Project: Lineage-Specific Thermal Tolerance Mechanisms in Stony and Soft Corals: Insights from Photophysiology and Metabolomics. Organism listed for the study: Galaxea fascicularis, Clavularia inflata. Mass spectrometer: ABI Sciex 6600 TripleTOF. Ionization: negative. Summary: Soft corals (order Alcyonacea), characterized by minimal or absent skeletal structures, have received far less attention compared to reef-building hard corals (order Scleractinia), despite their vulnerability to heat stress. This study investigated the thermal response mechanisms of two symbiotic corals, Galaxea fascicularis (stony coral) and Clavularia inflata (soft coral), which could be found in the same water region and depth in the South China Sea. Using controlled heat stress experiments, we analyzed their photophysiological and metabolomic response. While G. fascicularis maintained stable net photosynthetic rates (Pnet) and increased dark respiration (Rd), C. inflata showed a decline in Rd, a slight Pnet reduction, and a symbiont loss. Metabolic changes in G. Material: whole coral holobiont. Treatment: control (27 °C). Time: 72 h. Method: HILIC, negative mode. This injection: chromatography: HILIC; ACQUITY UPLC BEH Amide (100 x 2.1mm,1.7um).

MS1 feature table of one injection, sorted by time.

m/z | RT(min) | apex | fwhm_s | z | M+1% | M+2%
413.245 | 2.54 | 2.3e3 | 6 | - | - | -
758.491 | 2.55 | 1.6e4 | 3 | 1 | 31 | -
1029.487 | 2.55 | 4.5e3 | 6 | - | - | -
625.256 | 2.55 | 3.1e3 | 5 | - | - | -
989.541 | 2.56 | 2.8e4 | 7 | 1 | 58 | -
929.521 | 2.56 | 2.4e4 | 5 | 1 | 53 | -
935.564 | 2.56 | 1.6e4 | 5 | 1 | 35 | -
818.550 | 2.56 | 1.1e4 | 3 | 1 | 45 | 23
569.324 | 2.56 | 1.0e4 | 3 | - | - | -
641.171 | 2.56 | 8.2e3 | 5 | 1 | 35 | -
386.190 | 2.56 | 5.6e3 | 5 | - | - | -
211.107 | 2.56 | 5.3e3 | 4 | - | - | -
538.215 | 2.56 | 5.0e3 | 3 | - | - | -
506.121 | 2.56 | 4.1e3 | 5 | - | - | -
978.551 | 2.56 | 3.8e3 | 6 | - | - | -
392.103 | 2.56 | 2.9e3 | 6 | - | - | -
1025.471 | 2.57 | 2.1e4 | 3 | 1 | 47 | 69
605.352 | 2.57 | 2.0e4 | 3 | 1 | 33 | -
770.184 | 2.57 | 1.7e4 | 4 | 1 | 55 | 73
964.426 | 2.57 | 1.3e4 | 3 | - | - | -
1057.532 | 2.57 | 1.1e4 | 6 | 1 | 50 | 31
898.588 | 2.57 | 8.1e3 | 3 | - | - | -
771.184 | 2.57 | 8.0e3 | 6 | - | - | -
1129.468 | 2.57 | 7.6e3 | 3 | 1 | 62 | 56
776.227 | 2.57 | 6.0e3 | 3 | - | - | -
431.164 | 2.57 | 4.9e3 | 3 | - | - | -
578.335 | 2.57 | 4.7e3 | 6 | - | - | -
497.965 | 2.57 | 4.1e3 | 11 | - | - | -
588.344 | 2.57 | 3.7e3 | 3 | - | - | -
479.173 | 2.57 | 3.4e3 | 8 | - | - | -
407.204 | 2.57 | 3.4e3 | 9 | - | - | -
1041.445 | 2.57 | 3.0e3 | 6 | - | - | -
279.037 | 2.58 | 3.9e4 | 6 | 1 | 12 | 34
387.084 | 2.58 | 2.8e4 | 3 | 1 | 17 | -
498.148 | 2.58 | 2.6e4 | 17 | - | - | -
909.550 | 2.58 | 1.7e4 | 4 | 1 | 60 | -
613.236 | 2.58 | 1.7e4 | 4 | 1 | 25 | -
321.106 | 2.58 | 1.6e4 | 3 | - | - | -
677.120 | 2.58 | 1.6e4 | 3 | - | - | -
679.116 | 2.58 | 1.3e4 | 3 | - | - | -
516.126 | 2.58 | 1.2e4 | 8 | 1 | 18 | -
243.061 | 2.58 | 1.2e4 | 6 | - | - | -
636.420 | 2.58 | 9.3e3 | 3 | - | - | -
577.237 | 2.58 | 9.0e3 | 8 | - | - | -
575.236 | 2.58 | 7.7e3 | 5 | - | - | -
383.204 | 2.58 | 7.0e3 | 14 | - | - | -
907.536 | 2.58 | 7.0e3 | 3 | 1 | 52 | -
285.180 | 2.58 | 6.7e3 | 4 | - | - | -
297.028 | 2.58 | 5.3e3 | 8 | - | - | -
397.256 | 2.58 | 4.9e3 | 10 | - | - | -
716.454 | 2.58 | 4.7e3 | 3 | - | - | -
136.891 | 2.58 | 4.5e3 | 14 | - | - | -
271.999 | 2.58 | 4.5e3 | 16 | - | - | -
953.494 | 2.58 | 4.4e3 | 3 | - | - | -
446.225 | 2.58 | 4.2e3 | 8 | - | - | -
617.215 | 2.58 | 4.0e3 | 4 | - | - | -
546.346 | 2.58 | 3.9e3 | 11 | - | - | -
580.253 | 2.58 | 3.6e3 | 10 | - | - | -
92.025 | 2.58 | 3.5e3 | 8 | - | - | -
963.483 | 2.58 | 3.2e3 | 3 | - | - | -
678.409 | 2.58 | 3.1e3 | 4 | - | - | -
267.058 | 2.58 | 3.1e3 | 9 | - | - | -
533.942 | 2.58 | 2.9e3 | 10 | - | - | -
499.963 | 2.58 | 2.5e3 | 7 | - | - | -
487.134 | 2.58 | 2.4e3 | 10 | - | - | -
1061.437 | 2.58 | 2.4e3 | 4 | - | - | -
515.131 | 2.58 | 2.3e3 | 18 | - | - | -
300.037 | 2.58 | 2.2e3 | 4 | - | - | -
107.036 | 2.59 | 3.0e4 | 8 | - | - | -
553.264 | 2.59 | 1.8e4 | 4 | 1 | 27 | -
170.023 | 2.59 | 1.7e4 | 7 | - | - | -
651.199 | 2.59 | 1.4e4 | 3 | 1 | 35 | 38
367.210 | 2.59 | 1.4e4 | 12 | - | - | -
730.461 | 2.59 | 1.2e4 | 3 | - | - | -
650.204 | 2.59 | 8.2e3 | 3 | - | - | -
575.228 | 2.59 | 7.8e3 | 9 | - | - | -
500.171 | 2.59 | 7.2e3 | 3 | - | - | -
905.519 | 2.59 | 5.3e3 | 4 | - | - | -
665.180 | 2.59 | 4.2e3 | 4 | - | - | -
553.514 | 2.59 | 4.0e3 | 4 | - | - | -
1005.487 | 2.59 | 4.0e3 | 2 | - | - | -
485.264 | 2.59 | 3.3e3 | 6 | - | - | -
581.252 | 2.59 | 2.5e3 | 9 | - | - | -
572.245 | 2.59 | 2.3e3 | 4 | - | - | -
702.162 | 2.59 | 2.3e3 | 3 | - | - | -
1163.469 | 2.60 | 4.2e4 | 3 | 1 | 76 | 53
939.482 | 2.60 | 1.8e4 | 4 | 1 | 62 | -
419.084 | 2.60 | 5.8e3 | 3 | - | - | -
172.020 | 2.60 | 5.6e3 | 6 | - | - | -
518.234 | 2.60 | 2.7e3 | 7 | - | - | -
701.115 | 2.61 | 1.9e4 | 3 | 1 | 42 | 100
577.322 | 2.61 | 1.7e4 | 4 | - | - | -
782.214 | 2.61 | 1.0e4 | 3 | 1 | 27 | -
133.628 | 2.61 | 5.8e3 | 8 | - | - | -
533.165 | 2.61 | 4.0e3 | 4 | - | - | -
229.065 | 2.61 | 2.9e3 | 4 | - | - | -
483.270 | 2.63 | 3.6e4 | 3 | 1 | 20 | -
670.192 | 2.63 | 2.7e4 | 3 | - | - | -
531.164 | 2.63 | 2.0e4 | 4 | - | - | -
641.110 | 2.63 | 2.0e4 | 3 | 1 | 61 | -
873.333 | 2.63 | 7.7e3 | 6 | - | - | -
660.150 | 2.63 | 6.4e3 | 5 | - | - | -
661.152 | 2.63 | 5.6e3 | 4 | - | - | -
642.146 | 2.63 | 4.0e3 | 4 | - | - | -
913.250 | 2.63 | 3.9e3 | 4 | - | - | -
672.176 | 2.63 | 3.5e3 | 4 | - | - | -
957.264 | 2.63 | 3.2e3 | 6 | 1 | 62 | -
563.186 | 2.63 | 2.6e3 | 3 | - | - | -
917.497 | 2.64 | 1.6e4 | 4 | 1 | 43 | -
481.255 | 2.64 | 8.5e3 | 3 | - | - | -
368.012 | 2.64 | 5.4e3 | 3 | - | - | -
558.225 | 2.64 | 4.9e3 | 4 | - | - | -
558.180 | 2.64 | 4.6e3 | 3 | - | - | -
320.050 | 2.64 | 4.1e3 | 4 | - | - | -
688.151 | 2.64 | 4.0e3 | 3 | - | - | -
356.123 | 2.64 | 3.8e3 | 7 | - | - | -
611.235 | 2.64 | 3.6e3 | 19 | - | - | -
624.186 | 2.64 | 3.3e3 | 4 | - | - | -
546.174 | 2.64 | 2.3e3 | 19 | - | - | -
551.248 | 2.64 | 2.2e3 | 3 | - | - | -
893.498 | 2.65 | 1.9e4 | 4 | 1 | 48 | -
134.892 | 2.65 | 1.3e4 | 29 | - | - | -
377.996 | 2.65 | 1.2e4 | 3 | 1 | 17 | 37
325.199 | 2.65 | 9.2e3 | 14 | - | - | -
124.991 | 2.65 | 8.7e3 | 15 | - | - | -
148.007 | 2.65 | 7.1e3 | 6 | - | - | -
1007.509 | 2.65 | 6.0e3 | 11 | 1 | 65 | -
242.066 | 2.65 | 4.5e3 | 8 | - | - | -
689.148 | 2.65 | 3.7e3 | 3 | - | - | -
204.050 | 2.65 | 2.9e3 | 13 | - | - | -
206.045 | 2.65 | 2.8e3 | 3 | - | - | -
375.107 | 2.65 | 2.3e3 | 7 | - | - | -
895.509 | 2.66 | 2.4e4 | 3 | 1 | 43 | -
1025.516 | 2.66 | 2.0e4 | 5 | 1 | 51 | 45
433.181 | 2.66 | 1.6e4 | 3 | 1 | 21 | -
144.869 | 2.66 | 1.4e4 | 27 | - | - | -
469.155 | 2.66 | 1.1e4 | 3 | - | - | -
648.455 | 2.66 | 1.1e4 | 3 | - | - | -
377.266 | 2.66 | 8.2e3 | 3 | - | - | -
337.119 | 2.66 | 7.0e3 | 4 | - | - | -
891.483 | 2.66 | 4.8e3 | 4 | 1 | 34 | -
981.494 | 2.66 | 4.8e3 | 7 | - | - | -
379.161 | 2.66 | 4.7e3 | 3 | - | - | -
496.133 | 2.66 | 4.0e3 | 7 | - | - | -
186.040 | 2.66 | 3.8e3 | 15 | - | - | -
197.806 | 2.66 | 3.4e3 | 7 | - | - | -
300.065 | 2.66 | 2.7e3 | 6 | - | - | -
379.122 | 2.66 | 2.4e3 | 3 | - | - | -
198.953 | 2.67 | 1.5e4 | 19 | - | - | -
146.866 | 2.67 | 1.4e4 | 27 | - | - | -
544.349 | 2.67 | 1.2e4 | 17 | 1 | 25 | -
212.059 | 2.67 | 7.9e3 | 11 | - | - | -
530.145 | 2.67 | 7.5e3 | 3 | - | - | -
312.907 | 2.67 | 5.9e3 | 13 | - | - | -
1023.501 | 2.67 | 5.8e3 | 5 | 1 | 38 | -
293.088 | 2.67 | 5.4e3 | 5 | - | - | -
866.547 | 2.67 | 4.8e3 | 4 | - | - | -
623.174 | 2.67 | 4.1e3 | 4 | - | - | -
621.175 | 2.67 | 4.0e3 | 4 | - | - | -
195.810 | 2.67 | 2.6e3 | 8 | - | - | -
408.153 | 2.68 | 3.7e4 | 3 | 1 | 20 | 33
413.167 | 2.68 | 2.0e4 | 3 | - | - | -
871.511 | 2.68 | 5.7e3 | 4 | 1 | 54 | 36
372.175 | 2.68 | 4.3e3 | 3 | - | - | -
405.096 | 2.68 | 3.9e3 | 3 | - | - | -
374.073 | 2.68 | 3.4e3 | 3 | - | - | -
300.155 | 2.68 | 3.0e3 | 5 | - | - | -
269.110 | 2.68 | 2.6e3 | 19 | - | - | -
323.083 | 2.69 | 2.3e4 | 5 | 1 | 17 | -
241.082 | 2.69 | 1.7e4 | 3 | - | - | -
279.091 | 2.69 | 1.4e4 | 3 | 1 | 17 | -
258.920 | 2.69 | 1.4e4 | 19 | 1 | 24 | 12
155.910 | 2.69 | 9.8e3 | 16 | 1 | 13 | -
223.071 | 2.69 | 8.3e3 | 4 | - | - | -
197.092 | 2.69 | 8.0e3 | 3 | - | - | -
240.027 | 2.69 | 5.8e3 | 13 | - | - | -
182.934 | 2.69 | 5.5e3 | 13 | - | - | -
257.925 | 2.69 | 4.6e3 | 18 | - | - | -
330.917 | 2.69 | 4.5e3 | 9 | - | - | -
469.290 | 2.69 | 4.3e3 | 3 | - | - | -
869.499 | 2.69 | 4.0e3 | 3 | - | - | -
276.930 | 2.69 | 3.8e3 | 12 | - | - | -
302.926 | 2.69 | 3.5e3 | 16 | - | - | -
177.039 | 2.69 | 3.3e3 | 8 | - | - | -
215.032 | 2.69 | 3.1e3 | 26 | - | - | -
213.087 | 2.69 | 2.9e3 | 3 | - | - | -
281.159 | 2.69 | 2.8e3 | 3 | - | - | -
417.002 | 2.69 | 2.4e3 | 3 | - | - | -
998.495 | 2.69 | 2.4e3 | 3 | - | - | -
497.283 | 2.69 | 2.3e3 | 15 | - | - | -
657.136 | 2.70 | 3.3e4 | 4 | 1 | 51 | 66
999.502 | 2.70 | 1.2e4 | 5 | 1 | 56 | 59
788.189 | 2.70 | 9.3e3 | 4 | 1 | 64 | 65
620.423 | 2.70 | 8.8e3 | 3 | 1 | 31 | -
581.295 | 2.70 | 8.7e3 | 4 | 1 | 31 | -
148.863 | 2.70 | 5.2e3 | 23 | - | - | -
335.097 | 2.70 | 4.1e3 | 4 | - | - | -
197.958 | 2.70 | 3.8e3 | 19 | - | - | -
650.472 | 2.70 | 3.2e3 | 3 | - | - | -
380.903 | 2.70 | 3.1e3 | 7 | - | - | -
339.179 | 2.70 | 3.1e3 | 19 | - | - | -
184.932 | 2.70 | 2.7e3 | 8 | - | - | -
681.183 | 2.70 | 2.6e3 | 3 | - | - | -
371.095 | 2.70 | 2.4e3 | 3 | - | - | -
210.050 | 2.70 | 2.4e3 | 3 | - | - | -
135.031 | 2.71 | 1.6e4 | 7 | 1 | 9 | -
830.582 | 2.71 | 6.9e3 | 6 | 1 | 52 | 31
614.338 | 2.71 | 5.9e3 | 3 | - | - | -
553.330 | 2.71 | 3.1e3 | 4 | - | - | -
484.143 | 2.71 | 3.1e3 | 6 | - | - | -
302.065 | 2.73 | 1.8e4 | 7 | 1 | 16 | 37
1009.522 | 2.73 | 1.6e4 | 8 | 1 | 58 | 60
316.128 | 2.73 | 1.2e4 | 3 | - | - | -
983.508 | 2.73 | 9.3e3 | 10 | 1 | 62 | 64
157.907 | 2.73 | 7.9e3 | 16 | - | - | -
394.137 | 2.73 | 7.1e3 | 4 | - | - | -
309.133 | 2.73 | 6.1e3 | 4 | - | - | -
387.085 | 2.73 | 2.5e3 | 5 | - | - | -
374.155 | 2.73 | 2.5e3 | 8 | - | - | -
349.113 | 2.73 | 2.5e3 | 3 | - | - | -
483.171 | 2.73 | 2.4e3 | 8 | - | - | -
471.244 | 2.73 | 2.3e3 | 11 | - | - | -
467.248 | 2.74 | 1.6e4 | 4 | - | - | -
649.203 | 2.74 | 1.4e4 | 3 | 1 | 44 | 91
772.200 | 2.74 | 1.1e4 | 4 | 1 | 64 | 80
786.179 | 2.74 | 8.8e3 | 3 | 1 | 64 | -
427.183 | 2.74 | 6.3e3 | 4 | - | - | -
613.233 | 2.74 | 6.1e3 | 4 | - | - | -
503.222 | 2.74 | 5.3e3 | 4 | - | - | -
226.071 | 2.74 | 4.6e3 | 4 | - | - | -
653.201 | 2.74 | 4.2e3 | 4 | - | - | -
429.181 | 2.74 | 3.3e3 | 5 | - | - | -
366.128 | 2.74 | 3.1e3 | 6 | - | - | -
802.551 | 2.75 | 7.1e3 | 8 | 1 | 46 | 37
607.368 | 2.75 | 6.1e3 | 4 | - | - | -
479.175 | 2.75 | 3.3e3 | 3 | - | - | -
303.138 | 2.75 | 3.0e3 | 3 | - | - | -
464.985 | 2.75 | 2.5e3 | 14 | - | - | -
411.981 | 2.75 | 2.3e3 | 18 | - | - | -
882.594 | 2.75 | 2.2e3 | 3 | - | - | -
405.121 | 2.76 | 1.5e4 | 3 | 1 | 22 | 62
553.266 | 2.76 | 1.1e4 | 4 | 1 | 27 | -
452.079 | 2.76 | 7.8e3 | 4 | - | - | -
454.078 | 2.76 | 7.2e3 | 4 | - | - | -
226.118 | 2.76 | 6.7e3 | 4 | - | - | -
244.095 | 2.76 | 5.5e3 | 3 | - | - | -
199.108 | 2.76 | 4.1e3 | 4 | - | - | -
261.146 | 2.76 | 3.5e3 | 6 | - | - | -
410.238 | 2.76 | 3.3e3 | 9 | - | - | -
517.986 | 2.76 | 2.3e3 | 15 | - | - | -
303.977 | 2.76 | 2.3e3 | 16 | - | - | -
270.109 | 2.76 | 2.2e3 | 4 | - | - | -
198.034 | 2.77 | 1.0e4 | 5 | - | - | -
433.180 | 2.77 | 7.9e3 | 3 | - | - | -
469.157 | 2.77 | 6.2e3 | 4 | - | - | -
154.044 | 2.77 | 4.1e3 | 4 | - | - | -
537.160 | 2.77 | 3.8e3 | 3 | - | - | -
501.184 | 2.77 | 3.6e3 | 3 | - | - | -
447.196 | 2.77 | 3.5e3 | 6 | - | - | -
284.124 | 2.77 | 3.2e3 | 4 | - | - | -
379.161 | 2.77 | 2.9e3 | 3 | - | - | -
589.359 | 2.78 | 1.3e4 | 5 | 1 | 36 | -
305.079 | 2.78 | 4.5e3 | 4 | - | - | -
433.135 | 2.78 | 3.7e3 | 3 | - | - | -
579.336 | 2.78 | 3.4e3 | 3 | - | - | -
539.160 | 2.78 | 2.6e3 | 4 | - | - | -
506.132 | 2.78 | 2.5e3 | 4 | - | - | -
383.482 | 2.78 | 2.3e3 | 16 | - | - | -
527.251 | 2.80 | 3.1e4 | 4 | 1 | 31 | 11
398.196 | 2.80 | 1.4e4 | 4 | 1 | 32 | -
236.092 | 2.80 | 7.2e3 | 4 | 1 | 16 | -
674.134 | 2.80 | 3.0e3 | 4 | - | - | -
1064.714 | 2.80 | 2.4e3 | 4 | - | - | -
453.330 | 2.81 | 9.6e3 | 3 | - | - | -
702.455 | 2.81 | 7.1e3 | 4 | 1 | 40 | -
224.103 | 2.81 | 5.5e3 | 4 | - | - | -
291.108 | 2.81 | 5.1e3 | 4 | - | - | -
628.417 | 2.81 | 3.8e3 | 4 | - | - | -
738.348 | 2.81 | 3.6e3 | 4 | - | - | -
434.301 | 2.81 | 3.4e3 | 3 | - | - | -
634.353 | 2.81 | 3.3e3 | 3 | - | - | -
587.340 | 2.81 | 3.1e3 | 5 | - | - | -
600.330 | 2.81 | 2.8e3 | 5 | - | - | -
268.093 | 2.81 | 2.8e3 | 3 | - | - | -
736.368 | 2.81 | 2.5e3 | 3 | - | - | -
789.182 | 2.81 | 2.2e3 | 6 | - | - | -
355.127 | 2.82 | 3.7e4 | 4 | - | - | -
319.151 | 2.82 | 2.9e4 | 4 | - | - | -
658.168 | 2.82 | 2.6e4 | 4 | 1 | 58 | 67
357.125 | 2.82 | 1.4e4 | 4 | - | - | -
525.235 | 2.82 | 5.2e3 | 3 | - | - | -
640.075 | 2.82 | 5.2e3 | 4 | 1 | 50 | 70
428.130 | 2.82 | 4.8e3 | 7 | - | - | -
294.134 | 2.82 | 4.6e3 | 3 | - | - | -
721.153 | 2.82 | 4.4e3 | 3 | 1 | 52 | 59
927.531 | 2.82 | 3.7e3 | 3 | - | - | -
363.981 | 2.82 | 3.5e3 | 4 | - | - | -
682.212 | 2.82 | 2.6e3 | 4 | - | - | -
391.103 | 2.82 | 2.4e3 | 3 | - | - | -
557.143 | 2.82 | 2.4e3 | 3 | - | - | -
683.215 | 2.82 | 2.3e3 | 3 | - | - | -
587.102 | 2.82 | 2.2e3 | 4 | - | - | -
430.128 | 2.82 | 2.2e3 | 7 | - | - | -
501.254 | 2.83 | 1.6e4 | 4 | 1 | 29 | -
297.029 | 2.83 | 1.5e4 | 4 | 1 | 15 | -
561.327 | 2.83 | 1.1e4 | 6 | 1 | 34 | -
503.281 | 2.83 | 6.3e3 | 4 | - | - | -
356.980 | 2.83 | 4.6e3 | 18 | - | - | -
515.989 | 2.83 | 3.9e3 | 16 | 1 | 54 | -
414.189 | 2.83 | 3.7e3 | 4 | - | - | -
655.245 | 2.83 | 2.7e3 | 4 | - | - | -
382.483 | 2.83 | 2.5e3 | 16 | - | - | -
1050.013 | 2.83 | 2.4e3 | 11 | - | - | -
490.486 | 2.83 | 2.3e3 | 11 | - | - | -
836.006 | 2.83 | 2.2e3 | 11 | - | - | -
408.985 | 2.83 | 2.2e3 | 11 | - | - | -
466.091 | 2.84 | 1.1e4 | 4 | - | - | -
441.304 | 2.84 | 6.4e3 | 6 | 1 | 26 | -
516.127 | 2.84 | 4.3e3 | 5 | - | - | -
345.127 | 2.84 | 4.1e3 | 6 | - | - | -
639.242 | 2.84 | 3.3e3 | 3 | 1 | 57 | -
132.886 | 2.86 | 2.8e4 | 19 | 1 | 9 | -
131.889 | 2.86 | 7.1e3 | 19 | - | - | -
495.155 | 2.86 | 6.5e3 | 4 | - | - | -
440.248 | 2.86 | 6.2e3 | 8 | 1 | 26 | -
698.521 | 2.86 | 5.1e3 | 4 | 1 | 45 | -
484.154 | 2.86 | 5.1e3 | 9 | 1 | 31 | 43
492.232 | 2.86 | 2.5e3 | 4 | - | - | -
353.996 | 2.86 | 2.2e3 | 8 | - | - | -
242.066 | 2.87 | 3.8e4 | 9 | 1 | 13 | -
260.076 | 2.87 | 2.6e4 | 9 | 1 | 14 | 20
992.555 | 2.87 | 7.7e3 | 4 | 1 | 80 | -
210.040 | 2.87 | 4.9e3 | 9 | - | - | -
355.987 | 2.87 | 3.8e3 | 9 | - | - | -
206.045 | 2.87 | 3.6e3 | 5 | - | - | -
309.071 | 2.87 | 2.8e3 | 4 | - | - | -
273.108 | 2.88 | 1.8e4 | 4 | - | - | -
241.081 | 2.88 | 8.7e3 | 4 | - | - | -
197.092 | 2.88 | 5.4e3 | 4 | - | - | -
755.485 | 2.88 | 4.7e3 | 4 | 1 | 40 | 56
192.066 | 2.89 | 2.4e4 | 4 | 1 | 12 | -
505.337 | 2.89 | 1.6e4 | 4 | 1 | 33 | -
738.423 | 2.89 | 1.6e4 | 4 | 1 | 48 | 51
148.076 | 2.89 | 1.5e4 | 4 | - | - | -
219.076 | 2.89 | 1.3e4 | 4 | - | - | -
437.205 | 2.89 | 8.2e3 | 4 | - | - | -
220.075 | 2.89 | 3.9e3 | 3 | - | - | -
335.221 | 2.89 | 3.1e3 | 4 | - | - | -
601.255 | 2.89 | 2.6e3 | 4 | - | - | -
342.238 | 2.89 | 2.4e3 | 8 | - | - | -
323.185 | 2.89 | 2.2e3 | 7 | - | - | -
363.198 | 2.89 | 2.2e3 | 3 | - | - | -
742.454 | 2.90 | 2.1e4 | 4 | 1 | 47 | 45
575.207 | 2.90 | 1.1e4 | 4 | - | - | -
703.350 | 2.90 | 4.9e3 | 4 | - | - | -
712.400 | 2.90 | 4.1e3 | 4 | - | - | -
366.127 | 2.90 | 4.0e3 | 3 | - | - | -
500.166 | 2.90 | 3.3e3 | 5 | - | - | -
683.194 | 2.90 | 3.2e3 | 4 | 1 | 60 | -
375.135 | 2.90 | 3.1e3 | 6 | - | - | -
503.320 | 2.90 | 2.5e3 | 4 | - | - | -
396.223 | 2.90 | 2.5e3 | 8 | - | - | -
448.143 | 2.90 | 2.2e3 | 9 | - | - | -
429.155 | 2.90 | 2.2e3 | 5 | - | - | -
429.293 | 2.92 | 1.2e4 | 3 | - | - | -
654.292 | 2.92 | 1.0e4 | 6 | 1 | 39 | 84
521.221 | 2.92 | 7.3e3 | 3 | - | - | -
291.107 | 2.92 | 5.0e3 | 5 | - | - | -
710.391 | 2.92 | 4.8e3 | 4 | 1 | 46 | -
256.129 | 2.92 | 3.9e3 | 3 | - | - | -
539.186 | 2.92 | 3.5e3 | 4 | - | - | -
457.228 | 2.92 | 3.5e3 | 10 | - | - | -
395.085 | 2.92 | 3.2e3 | 4 | - | - | -
712.240 | 2.92 | 3.0e3 | 5 | - | - | -
616.182 | 2.92 | 2.6e3 | 4 | - | - | -
627.231 | 2.92 | 2.3e3 | 19 | - | - | -
606.326 | 2.93 | 4.2e4 | 4 | 1 | 34 | 42
690.254 | 2.93 | 1.2e4 | 5 | 1 | 58 | -
708.230 | 2.93 | 1.1e4 | 6 | 1 | 37 | 39
706.231 | 2.93 | 9.3e3 | 6 | - | - | -
654.287 | 2.93 | 9.2e3 | 8 | 1 | 45 | 96
266.102 | 2.93 | 9.0e3 | 3 | - | - | -
407.106 | 2.93 | 7.8e3 | 3 | - | - | -
714.420 | 2.93 | 7.7e3 | 4 | - | - | -
716.436 | 2.93 | 7.4e3 | 4 | 1 | 56 | 35
433.181 | 2.93 | 7.3e3 | 6 | - | - | -
469.155 | 2.93 | 5.2e3 | 6 | - | - | -
562.301 | 2.93 | 5.0e3 | 3 | - | - | -
638.257 | 2.93 | 3.3e3 | 4 | 1 | 48 | 104
696.239 | 2.93 | 3.1e3 | 7 | - | - | -
670.255 | 2.93 | 3.0e3 | 4 | - | - | -
544.342 | 2.94 | 3.9e4 | 5 | 1 | 29 | -
1047.520 | 2.94 | 1.8e4 | 4 | 1 | 58 | 51
692.252 | 2.94 | 1.7e4 | 5 | 1 | 44 | 49
276.061 | 2.94 | 1.6e4 | 3 | - | - | -
487.237 | 2.94 | 1.6e4 | 7 | 1 | 28 | -
477.306 | 2.94 | 1.3e4 | 4 | - | - | -
322.102 | 2.94 | 1.2e4 | 5 | - | - | -
611.242 | 2.94 | 7.2e3 | 11 | - | - | -
632.308 | 2.94 | 7.0e3 | 4 | 1 | 38 | 70
